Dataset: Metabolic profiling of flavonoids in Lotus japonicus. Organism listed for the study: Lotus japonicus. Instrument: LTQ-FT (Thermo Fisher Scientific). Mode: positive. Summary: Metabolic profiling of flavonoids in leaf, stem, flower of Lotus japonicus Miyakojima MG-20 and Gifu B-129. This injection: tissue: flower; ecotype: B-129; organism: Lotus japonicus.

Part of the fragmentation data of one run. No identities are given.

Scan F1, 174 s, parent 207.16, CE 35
m/z | Relative %
----- | -----
207.16 | 100
201.55 | 8
178.45 | 9
158.88 | 10
154.02 | 7
151.10 | 86
148.10 | 8
145.54 | 10
145.12 | 20
133.09 | 9
129.56 | 10
125.14 | 8
122.07 | 7
120.32 | 9
119.41 | 9
110.25 | 9
104.34 | 9
104.30 | 8
93.35 | 9
89.31 | 9
86.73 | 9
85.99 | 8
78.02 | 9
75.55 | 9
74.62 | 9
68.49 | 8
64.98 | 8
54.81 | 8

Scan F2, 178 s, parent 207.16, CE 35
m/z | Relative %
----- | -----
207.16 | 100
207.16 | 27
195.88 | 11
184.29 | 10
183.97 | 8
183.81 | 9
174.55 | 12
158.62 | 10
151.10 | 86
145.12 | 25
133.09 | 14
125.05 | 9
123.11 | 9
115.34 | 9
109.05 | 10
108.29 | 11
103.34 | 10
82.70 | 10
78.43 | 10
76.15 | 11
71.58 | 10
69.06 | 10
67.74 | 9
66.38 | 10
64.10 | 10
55.37 | 10
53.22 | 9
52.30 | 9

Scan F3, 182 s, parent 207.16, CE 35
m/z | Relative %
----- | -----
207.16 | 100
207.16 | 20
198.40 | 8
190.53 | 10
184.76 | 8
171.29 | 8
151.28 | 12
151.10 | 68
150.52 | 9
145.12 | 32
142.94 | 8
134.51 | 9
131.03 | 8
121.38 | 8
120.48 | 10
114.96 | 9
100.60 | 9
96.83 | 10
93.12 | 8
91.03 | 8
89.52 | 8
88.91 | 8
83.96 | 10
83.74 | 8
77.26 | 12
75.55 | 11
67.98 | 9
67.42 | 8

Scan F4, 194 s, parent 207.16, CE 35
m/z | Relative %
----- | -----
207.16 | 100
207.16 | 25
195.03 | 10
192.32 | 9
177.39 | 8
159.04 | 8
157.88 | 8
152.68 | 9
151.10 | 64
151.10 | 11
145.12 | 30
143.22 | 9
140.47 | 9
133.09 | 10
124.61 | 11
116.95 | 8
113.75 | 8
111.74 | 9
111.10 | 12
107.69 | 10
100.02 | 10
91.51 | 9
89.25 | 10
86.84 | 8
80.33 | 9
75.55 | 16
68.67 | 10
67.54 | 9

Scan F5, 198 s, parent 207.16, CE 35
m/z | Relative %
----- | -----
207.16 | 100
207.16 | 24
204.10 | 7
184.84 | 7
179.57 | 9
169.95 | 9
151.10 | 69
150.45 | 11
145.12 | 21
133.09 | 12
119.21 | 7
119.06 | 10
118.03 | 7
110.27 | 10
102.04 | 9
101.29 | 8
98.52 | 9
95.34 | 11
92.50 | 9
85.38 | 8
82.62 | 9
81.00 | 8
76.80 | 8
75.55 | 9
63.65 | 8
61.84 | 8
55.16 | 8
54.51 | 9

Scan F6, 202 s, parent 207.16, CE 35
m/z | Relative %
----- | -----
207.16 | 100
207.16 | 25
204.36 | 11
164.22 | 9
154.19 | 9
151.10 | 59
145.12 | 17
143.27 | 9
135.58 | 10
134.39 | 9
129.56 | 9
124.14 | 10
122.95 | 9
113.47 | 8
112.93 | 8
111.93 | 9
94.01 | 8
90.67 | 9
87.27 | 9
86.55 | 10
83.29 | 8
79.29 | 9
75.34 | 9
74.97 | 8
69.91 | 10
68.97 | 10
67.24 | 9
66.70 | 8

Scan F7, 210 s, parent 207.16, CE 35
m/z | Relative %
----- | -----
207.16 | 100
207.16 | 24
199.81 | 8
183.44 | 8
171.19 | 8
161.30 | 9
154.53 | 8
151.10 | 68
148.71 | 9
146.94 | 10
145.12 | 23
144.43 | 8
142.95 | 9
133.09 | 9
115.98 | 8
113.19 | 8
104.89 | 9
104.85 | 8
102.87 | 9
98.04 | 9
82.39 | 8
82.26 | 9
78.12 | 9
77.80 | 9
75.55 | 9
75.20 | 9
67.33 | 8
62.28 | 8

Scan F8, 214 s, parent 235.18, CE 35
m/z | Relative %
----- | -----
235.18 | 100
222.28 | 13
217.04 | 13
184.43 | 14
167.59 | 12
162.95 | 14
150.17 | 12
144.48 | 12
136.33 | 12
135.17 | 12
130.01 | 14
124.00 | 13
121.94 | 11
116.21 | 12
115.91 | 11
108.60 | 11
94.38 | 12
91.11 | 13
89.93 | 12
84.94 | 11
84.86 | 13
84.68 | 13
81.78 | 11
73.25 | 13
73.01 | 12
56.18 | 12
55.97 | 11
52.10 | 15

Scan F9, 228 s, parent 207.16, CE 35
m/z | Relative %
----- | -----
207.16 | 100
207.16 | 20
196.36 | 6
170.40 | 7
164.80 | 6
151.10 | 41
148.10 | 7
145.12 | 16
134.17 | 7
133.09 | 9
127.85 | 6
124.60 | 8
123.78 | 6
122.91 | 6
120.15 | 6
108.68 | 6
103.58 | 7
99.98 | 7
99.40 | 6
90.10 | 7
84.82 | 8
84.56 | 6
79.41 | 6
63.49 | 7
63.09 | 6
61.43 | 6
53.73 | 6
52.10 | 9

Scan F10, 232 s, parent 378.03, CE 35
m/z | Relative %
----- | -----
310.00 | 71
310.00 | 31
309.00 | 53
309.00 | 27
308.00 | 100
308.00 | 43
155.00 | 14
154.50 | 11
154.00 | 19
103.33 | 3
103.00 | 2
102.67 | 4

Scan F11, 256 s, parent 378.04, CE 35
m/z | Relative %
----- | -----
323.99 | 5
310.00 | 100
309.99 | 17
309.00 | 56
309.00 | 11
308.00 | 94
308.00 | 16
282.74 | 5
280.80 | 5
278.03 | 5
259.87 | 6
257.28 | 7
256.84 | 5
217.09 | 7
212.72 | 7
181.97 | 5
168.40 | 5
165.04 | 5
158.61 | 5
154.00 | 7
153.52 | 6
146.69 | 6
136.40 | 6
132.24 | 7
131.51 | 7
97.66 | 6
95.75 | 6
91.60 | 6

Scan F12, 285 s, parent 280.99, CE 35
m/z | Relative %
----- | -----
257.98 | 25
239.99 | 6
239.97 | 100
239.96 | 22
230.92 | 7
206.91 | 7
194.78 | 6
159.20 | 7
158.15 | 8
156.77 | 7
136.02 | 6
132.48 | 7
130.76 | 6
123.07 | 6
114.95 | 6
112.14 | 6
109.74 | 7
109.71 | 6
109.55 | 9
96.57 | 6
89.83 | 7
88.00 | 7
87.32 | 6
83.05 | 7
78.64 | 7
75.40 | 6
71.38 | 7
66.24 | 7

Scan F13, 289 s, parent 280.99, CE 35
m/z | Relative %
----- | -----
272.58 | 5
269.52 | 3
259.51 | 4
257.98 | 40
248.87 | 5
247.80 | 3
239.97 | 100
239.96 | 21
225.58 | 4
222.31 | 4
213.49 | 3
207.85 | 3
207.62 | 4
201.01 | 3
198.09 | 4
132.45 | 4
121.87 | 4
120.31 | 3
119.98 | 5
104.49 | 4
102.90 | 4
102.27 | 3
99.74 | 3
93.37 | 3
89.34 | 3
75.19 | 4
73.88 | 4
68.48 | 4

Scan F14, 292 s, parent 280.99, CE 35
m/z | Relative %
----- | -----
268.08 | 5
257.98 | 42
242.47 | 6
241.63 | 6
239.97 | 100
239.96 | 21
231.07 | 5
202.38 | 6
196.87 | 6
194.80 | 7
192.07 | 6
169.12 | 5
157.32 | 5
141.88 | 6
136.36 | 5
135.61 | 5
133.99 | 5
133.91 | 5
133.70 | 6
128.60 | 6
128.37 | 5
119.98 | 8
103.05 | 6
95.70 | 5
92.09 | 6
91.80 | 6
84.31 | 5
72.99 | 5

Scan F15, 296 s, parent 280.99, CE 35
m/z | Relative %
----- | -----
264.78 | 4
260.91 | 3
257.98 | 19
257.98 | 3
256.90 | 4
239.97 | 100
239.96 | 23
236.79 | 4
230.36 | 4
222.91 | 3
208.50 | 4
193.17 | 4
182.95 | 3
134.38 | 3
127.21 | 3
119.98 | 5
113.43 | 3
112.99 | 3
112.51 | 4
98.37 | 3
97.37 | 3
82.42 | 3
78.54 | 3
77.02 | 3
74.56 | 4
71.74 | 4
71.54 | 3
67.10 | 4

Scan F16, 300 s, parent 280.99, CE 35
m/z | Relative %
----- | -----
257.98 | 31
248.35 | 3
239.97 | 100
239.96 | 20
228.46 | 3
226.04 | 3
225.21 | 3
212.69 | 3
205.99 | 3
168.34 | 3
159.85 | 3
147.98 | 3
132.81 | 3
125.97 | 3
119.98 | 5
117.73 | 3
114.92 | 3
113.46 | 3
109.00 | 3
105.76 | 3
100.27 | 3
94.86 | 3
94.05 | 3
89.87 | 3
86.69 | 3
80.87 | 3
79.06 | 3
74.90 | 3

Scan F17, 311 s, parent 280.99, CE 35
m/z | Relative %
----- | -----
271.24 | 7
257.98 | 60
256.26 | 5
239.97 | 100
239.96 | 27
215.74 | 5
206.01 | 5
189.55 | 7
165.28 | 7
156.62 | 5
149.84 | 7
146.06 | 5
142.44 | 5
126.15 | 7
119.98 | 7
118.31 | 6
115.00 | 6
109.93 | 6
109.43 | 6
95.21 | 5
81.45 | 6
79.59 | 5
77.70 | 5
72.78 | 5
72.43 | 5
67.60 | 6
66.60 | 7
66.52 | 5

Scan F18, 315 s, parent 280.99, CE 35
m/z | Relative %
----- | -----
257.98 | 43
252.08 | 4
245.99 | 3
239.97 | 100
239.96 | 22
235.12 | 4
223.46 | 4
217.48 | 4
206.46 | 4
194.86 | 3
192.55 | 3
183.66 | 4
181.31 | 5
178.16 | 4
156.11 | 4
152.90 | 3
146.46 | 3
134.31 | 4
119.98 | 6
118.47 | 4
108.60 | 4
104.56 | 4
99.66 | 4
98.51 | 3
93.06 | 3
83.24 | 4
78.29 | 4
66.79 | 4

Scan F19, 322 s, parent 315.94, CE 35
m/z | Relative %
----- | -----
297.01 | 100
296.97 | 31
290.16 | 14
289.19 | 30
271.18 | 48
259.83 | 16
209.53 | 16
206.26 | 14
197.65 | 19
190.29 | 21
189.72 | 14
189.35 | 17
187.41 | 17
185.89 | 13
167.90 | 16
163.73 | 18
149.96 | 17
145.06 | 15
130.34 | 14
125.93 | 15
114.05 | 14
111.79 | 14
109.28 | 13
101.42 | 14
92.62 | 16
90.01 | 16
89.53 | 16
85.83 | 18

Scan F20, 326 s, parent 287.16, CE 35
m/z | Relative %
----- | -----
280.54 | 21
268.13 | 64
263.24 | 18
263.24 | 19
260.69 | 22
242.28 | 18
240.13 | 19
231.03 | 26
229.85 | 18
191.12 | 27
186.09 | 24
185.09 | 100
164.57 | 23
164.33 | 22
144.42 | 19
133.30 | 21
124.96 | 22
106.23 | 22
100.78 | 25
94.61 | 20
91.54 | 22
90.72 | 19
89.63 | 20
84.09 | 21
79.57 | 21
79.22 | 23
77.68 | 19
76.44 | 22

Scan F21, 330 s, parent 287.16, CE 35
m/z | Relative %
----- | -----
283.97 | 89
274.88 | 64
242.75 | 70
231.59 | 65
216.58 | 69
212.85 | 88
210.91 | 90
197.47 | 87
186.41 | 70
185.09 | 100
170.12 | 83
157.01 | 78
151.90 | 66
148.47 | 64
146.37 | 79
131.80 | 76
114.54 | 67
112.12 | 86
104.45 | 71
101.05 | 87
94.44 | 70
89.71 | 79
89.10 | 66
88.80 | 65
83.65 | 66
74.63 | 73
67.39 | 82
66.46 | 86

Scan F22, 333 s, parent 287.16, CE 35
m/z | Relative %
----- | -----
278.23 | 11
275.04 | 13
273.99 | 12
253.57 | 19
232.29 | 11
231.80 | 17
212.85 | 100
212.85 | 46
206.15 | 13
201.31 | 18
195.31 | 16
181.30 | 17
176.54 | 18
171.94 | 12
162.61 | 16
138.76 | 18
127.92 | 13
123.58 | 17
108.46 | 18
106.43 | 16
101.68 | 15
95.55 | 16
93.85 | 17
88.78 | 18
85.62 | 16
82.38 | 15
70.89 | 11
66.91 | 11

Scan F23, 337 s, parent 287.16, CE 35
m/z | Relative %
----- | -----
268.95 | 25
267.06 | 19
254.50 | 20
233.20 | 18
223.46 | 26
213.12 | 18
212.85 | 100
212.85 | 34
180.25 | 20
158.66 | 21
157.48 | 24
151.03 | 20
148.03 | 21
130.25 | 20
115.01 | 20
106.29 | 25
104.81 | 27
103.07 | 18
93.64 | 24
90.22 | 20
89.69 | 20
86.55 | 20
80.51 | 22
80.24 | 20
79.66 | 19
77.74 | 21
75.07 | 22
72.96 | 21

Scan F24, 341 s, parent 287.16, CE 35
m/z | Relative %
----- | -----
265.65 | 83
224.46 | 100
223.46 | 82
223.46 | 90
215.02 | 74
214.96 | 79
200.18 | 77
192.86 | 74
192.39 | 87
191.15 | 72
180.49 | 85
175.90 | 74
172.51 | 89
172.23 | 83
165.27 | 87
161.55 | 93
161.01 | 92
141.75 | 81
129.09 | 73
124.12 | 71
115.27 | 83
96.43 | 98
88.46 | 81
82.60 | 100
81.11 | 96
81.00 | 93
80.33 | 94
78.75 | 80

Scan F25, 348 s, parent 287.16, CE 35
m/z | Relative %
----- | -----
278.24 | 4
269.07 | 10
268.95 | 100
253.51 | 5
250.94 | 19
244.62 | 4
242.06 | 7
232.54 | 5
226.04 | 5
201.96 | 5
179.26 | 5
173.23 | 6
158.71 | 4
146.36 | 6
119.15 | 4
115.24 | 4
109.12 | 4
102.82 | 5
96.88 | 5
96.24 | 6
96.02 | 5
92.49 | 4
90.41 | 5
85.20 | 4
84.58 | 4
77.80 | 4
73.03 | 5
71.61 | 6

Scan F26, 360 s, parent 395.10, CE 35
m/z | Relative %
----- | -----
390.74 | 63
384.59 | 62
378.87 | 79
364.02 | 64
338.57 | 96
307.14 | 69
299.84 | 63
298.84 | 91
263.52 | 64
260.30 | 96
245.72 | 63
239.23 | 71
202.30 | 65
196.59 | 68
193.51 | 74
193.31 | 66
170.11 | 82
160.00 | 100
151.08 | 71
142.10 | 74
139.71 | 82
134.04 | 62
129.76 | 63
127.88 | 90
124.18 | 74
115.65 | 66
114.53 | 96
100.11 | 63

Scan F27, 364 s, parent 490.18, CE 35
m/z | Relative %
----- | -----
463.03 | 86
399.33 | 83
383.33 | 97
349.58 | 62
349.43 | 62
335.21 | 63
299.63 | 67
295.84 | 90
268.95 | 72
267.40 | 72
231.64 | 74
220.03 | 84
214.12 | 62
212.63 | 99
206.70 | 78
194.56 | 94
194.47 | 100
187.96 | 68
187.45 | 71
187.08 | 65
179.20 | 68
173.40 | 66
165.32 | 66
152.82 | 79
152.16 | 82
150.08 | 63
146.98 | 92
143.60 | 74

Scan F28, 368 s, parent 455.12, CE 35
m/z | Relative %
----- | -----
429.78 | 59
399.67 | 76
389.10 | 89
342.23 | 86
330.23 | 59
324.24 | 59
291.60 | 91
270.05 | 65
267.18 | 64
264.09 | 57
257.41 | 60
226.44 | 66
225.78 | 60
217.34 | 78
207.25 | 58
191.40 | 80
191.36 | 74
190.96 | 72
164.96 | 65
156.94 | 87
153.00 | 58
149.64 | 85
147.77 | 60
142.18 | 83
138.10 | 67
118.62 | 61
116.52 | 66
115.70 | 100

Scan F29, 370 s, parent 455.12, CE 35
m/z | Relative %
----- | -----
444.33 | 77
354.94 | 93
351.62 | 79
336.48 | 87
304.23 | 100
296.41 | 70
288.02 | 95
268.79 | 74
242.49 | 88
239.87 | 98
235.07 | 71
219.23 | 86
215.84 | 69
213.80 | 74
212.16 | 70
211.83 | 100
208.62 | 83
193.87 | 69
190.16 | 72
166.61 | 84
154.24 | 81
148.31 | 72
142.45 | 83
136.37 | 70
132.69 | 70
127.24 | 74
122.02 | 71
115.33 | 71

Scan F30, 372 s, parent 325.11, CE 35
m/z | Relative %
----- | -----
307.10 | 3
289.09 | 100
271.08 | 18
271.08 | 4
259.08 | 9
259.08 | 2
253.07 | 6
144.55 | 13
96.36 | 3

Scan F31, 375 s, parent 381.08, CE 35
m/z | Relative %
----- | -----
370.34 | 5
362.49 | 5
339.74 | 6
313.00 | 22
313.00 | 4
311.99 | 100
311.99 | 31
289.47 | 5
289.17 | 5
283.41 | 4
236.90 | 5
219.03 | 5
213.40 | 4
190.88 | 5
169.99 | 5
169.28 | 7
166.03 | 6
165.61 | 5
156.00 | 8
148.17 | 5
145.10 | 5
136.90 | 7
110.97 | 6
105.97 | 5
104.45 | 6
98.61 | 5
97.16 | 6
92.22 | 5

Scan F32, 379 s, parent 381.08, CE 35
m/z | Relative %
----- | -----
369.72 | 2
363.67 | 3
326.59 | 3
326.57 | 3
313.00 | 24
312.99 | 8
311.99 | 100
311.99 | 35
260.18 | 3
247.03 | 3
241.78 | 3
227.61 | 2
226.50 | 2
223.46 | 3
208.83 | 2
183.75 | 2
175.18 | 3
156.50 | 3
156.00 | 9
154.58 | 3
153.26 | 3
148.78 | 3
145.57 | 3
135.52 | 3
129.20 | 3
105.98 | 3
99.43 | 3
97.36 | 2

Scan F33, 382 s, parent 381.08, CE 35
m/z | Relative %
----- | -----
335.00 | 3
313.00 | 20
313.00 | 9
311.99 | 100
311.99 | 42
156.50 | 2
156.00 | 15
104.00 | 4

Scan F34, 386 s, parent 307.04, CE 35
m/z | Relative %
----- | -----
300.35 | 78
289.02 | 91
255.79 | 100
246.12 | 73
237.49 | 86
232.08 | 93
227.42 | 90
175.61 | 96
155.09 | 77
154.11 | 69
144.59 | 89
140.07 | 68
137.76 | 98
129.79 | 88
115.57 | 81
107.69 | 94
103.82 | 86
96.10 | 69
93.20 | 74
91.03 | 89
91.02 | 69
89.74 | 73
88.96 | 74
78.23 | 89
75.63 | 72
73.56 | 96
72.28 | 91
70.82 | 77

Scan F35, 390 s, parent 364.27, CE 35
m/z | Relative %
----- | -----
347.10 | 3
305.08 | 2
275.07 | 7
275.07 | 3
250.21 | 3
203.05 | 100
203.05 | 36
185.04 | 53
185.04 | 9
101.53 | 10

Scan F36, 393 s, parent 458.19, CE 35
m/z | Relative %
----- | -----
429.77 | 64
417.41 | 69
417.40 | 74
405.74 | 86
386.55 | 63
377.95 | 77
355.57 | 63
332.81 | 97
316.06 | 67
301.71 | 77
300.21 | 72
280.32 | 84
255.14 | 87
252.90 | 100
246.76 | 66
233.07 | 66
223.46 | 88
212.95 | 100
203.80 | 66
203.39 | 96
163.63 | 68
144.23 | 85
144.11 | 63
140.88 | 69
130.96 | 83
125.63 | 64
125.36 | 73
121.74 | 69

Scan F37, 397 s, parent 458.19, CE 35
m/z | Relative %
----- | -----
434.06 | 64
417.11 | 86
403.28 | 100
369.98 | 61
343.05 | 60
339.40 | 67
335.55 | 97
324.76 | 67
296.11 | 76
276.75 | 73
241.14 | 85
225.44 | 78
213.08 | 72
212.93 | 86
206.84 | 61
201.33 | 58
197.80 | 84
186.94 | 66
160.00 | 80
159.55 | 61
159.30 | 92
143.79 | 74
143.13 | 60
134.02 | 61
124.63 | 69
124.49 | 81
124.24 | 64
116.72 | 82

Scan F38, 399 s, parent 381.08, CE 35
m/z | Relative %
----- | -----
318.15 | 17
313.00 | 34
312.89 | 19
272.76 | 19
264.85 | 22
223.47 | 22
219.54 | 23
219.03 | 100
211.87 | 23
207.42 | 23
201.02 | 81
201.01 | 18
198.00 | 21
196.70 | 19
191.39 | 20
183.62 | 27
179.93 | 21
157.59 | 19
148.54 | 21
146.78 | 17
143.40 | 21
135.61 | 20
135.44 | 20
118.62 | 22
108.61 | 20
103.78 | 18
99.55 | 22
95.02 | 18

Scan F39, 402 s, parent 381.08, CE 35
m/z | Relative %
----- | -----
363.98 | 24
346.76 | 32
313.00 | 35
311.99 | 100
311.99 | 23
271.63 | 25
254.34 | 27
223.46 | 35
222.83 | 21
219.03 | 92
208.33 | 23
207.85 | 25
207.85 | 21
203.14 | 23
201.02 | 70
183.71 | 25
162.18 | 31
155.16 | 25
154.93 | 25
127.27 | 23
118.17 | 29
114.03 | 23
113.94 | 22
109.85 | 25
104.00 | 25
96.92 | 25
93.17 | 21
91.40 | 24

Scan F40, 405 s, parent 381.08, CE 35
m/z | Relative %
----- | -----
380.87 | 16
320.16 | 13
315.82 | 12
313.97 | 12
313.00 | 66
311.99 | 100
302.42 | 11
297.99 | 17
219.03 | 57
217.80 | 14
210.50 | 11
201.02 | 48
195.74 | 14
187.08 | 12
186.10 | 17
181.98 | 15
180.25 | 12
174.22 | 11
170.88 | 12
170.39 | 14
156.00 | 13
151.35 | 19
144.46 | 14
139.28 | 16
136.19 | 15
109.41 | 13
95.92 | 14
91.57 | 12

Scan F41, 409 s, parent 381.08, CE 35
m/z | Relative %
----- | -----
363.06 | 15
351.06 | 6
332.44 | 6
313.00 | 32
313.00 | 12
311.99 | 100
287.30 | 5
287.17 | 5
232.31 | 7
219.03 | 21
217.18 | 6
214.75 | 5
201.02 | 12
200.94 | 4
195.44 | 6
185.02 | 5
180.56 | 7
178.36 | 6
165.87 | 6
165.00 | 7
156.00 | 8
140.35 | 6
136.36 | 5
133.61 | 5
127.85 | 5
120.53 | 5
111.90 | 5
91.45 | 5

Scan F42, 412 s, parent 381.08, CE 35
m/z | Relative %
----- | -----
363.06 | 29
363.00 | 4
351.06 | 13
321.05 | 9
319.40 | 4
313.00 | 39
313.00 | 15
311.99 | 100
311.99 | 34
290.25 | 4
283.74 | 4
272.64 | 5
272.40 | 5
238.15 | 5
230.88 | 4
225.56 | 6
219.03 | 23
206.29 | 4
201.02 | 21
199.34 | 4
198.25 | 4
179.62 | 5
156.00 | 9
134.96 | 4
131.77 | 4
130.12 | 5
105.95 | 5
92.97 | 5

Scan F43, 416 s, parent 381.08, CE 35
m/z | Relative %
----- | -----
351.06 | 10
325.52 | 3
321.05 | 5
317.97 | 3
313.00 | 41
313.00 | 17
311.99 | 100
311.99 | 38
308.85 | 3
255.37 | 3
240.90 | 3
219.03 | 13
219.03 | 3
217.84 | 3
201.02 | 8
188.16 | 3
182.00 | 3
179.89 | 3
177.16 | 3
156.50 | 4
156.00 | 13
154.05 | 3
150.23 | 3
142.05 | 3
137.64 | 3
110.75 | 3
104.00 | 5
103.38 | 3

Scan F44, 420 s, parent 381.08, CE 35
m/z | Relative %
----- | -----
320.37 | 2
313.00 | 47
313.00 | 15
311.99 | 100
311.99 | 34
281.69 | 2
272.61 | 3
253.73 | 3
219.20 | 2
219.03 | 8
201.02 | 7
197.50 | 2
187.61 | 2
175.22 | 2
156.50 | 4
156.00 | 10
93.89 | 2

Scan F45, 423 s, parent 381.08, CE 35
m/z | Relative %
----- | -----
377.91 | 7
363.06 | 16
350.86 | 7
338.36 | 8
332.81 | 8
313.00 | 20
312.00 | 100
309.53 | 7
277.89 | 10
268.63 | 8
254.05 | 7
253.08 | 8
252.87 | 8
243.83 | 8
242.07 | 8
223.46 | 10
207.68 | 10
192.57 | 12
165.34 | 10
163.24 | 7
145.68 | 8
142.62 | 8
132.10 | 8
127.84 | 7
118.20 | 8
115.14 | 7
107.23 | 8
104.80 | 10

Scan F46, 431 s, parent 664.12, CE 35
m/z | Relative %
----- | -----
542.07 | 100
524.06 | 53
428.04 | 3
271.03 | 11
262.03 | 7
180.69 | 3
174.69 | 2

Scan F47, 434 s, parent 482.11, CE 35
m/z | Relative %
----- | -----
476.44 | 3
474.93 | 4
464.10 | 5
439.96 | 6
436.10 | 3
427.42 | 3
415.00 | 3
407.08 | 25
353.07 | 100
353.06 | 18
308.09 | 85
308.09 | 21
288.55 | 4
274.83 | 3
268.88 | 4
267.08 | 4
266.23 | 4
236.79 | 3
213.13 | 3
176.53 | 5
169.78 | 4
154.05 | 5
152.01 | 3
147.12 | 4
142.27 | 3
128.94 | 4
123.57 | 4
120.80 | 3

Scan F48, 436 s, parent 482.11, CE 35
m/z | Relative %
----- | -----
467.35 | 6
464.67 | 4
460.93 | 6
457.97 | 4
446.97 | 4
444.50 | 5
439.96 | 14
407.08 | 27
353.07 | 94
353.06 | 15
327.24 | 6
308.09 | 100
298.07 | 4
289.19 | 5
287.11 | 4
270.87 | 4
269.98 | 4
243.04 | 6
228.94 | 4
204.53 | 4
194.27 | 5
189.27 | 4
176.53 | 6
167.73 | 5
155.45 | 5
154.04 | 4
126.57 | 4
120.34 | 5

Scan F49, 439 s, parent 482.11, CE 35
m/z | Relative %
----- | -----
446.00 | 4
440.96 | 6
439.96 | 35
426.29 | 3
407.08 | 24
373.94 | 4
373.23 | 4
353.07 | 100
333.70 | 4
324.71 | 4
308.09 | 65
308.09 | 16
268.91 | 4
247.48 | 4
230.54 | 4
223.46 | 4
197.59 | 4
191.19 | 3
190.47 | 4
188.69 | 4
181.80 | 5
176.53 | 5
163.86 | 4
154.05 | 5
151.19 | 4
149.26 | 4
146.90 | 5
143.15 | 5

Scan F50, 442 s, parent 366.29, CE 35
m/z | Relative %
----- | -----
249.21 | 100
124.60 | 11

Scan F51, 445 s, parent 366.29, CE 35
m/z | Relative %
----- | -----
355.33 | 4
347.94 | 4
346.99 | 23
339.95 | 4
300.82 | 3
284.03 | 3
282.86 | 3
249.21 | 13
249.20 | 5
223.46 | 5
204.06 | 9
203.50 | 4
203.05 | 100
185.04 | 39
171.25 | 3
165.20 | 3
164.46 | 4
158.93 | 3
158.38 | 4
139.25 | 3
114.01 | 4
113.68 | 3
110.60 | 3
106.90 | 3
102.79 | 4
102.07 | 3
101.53 | 4
96.76 | 3
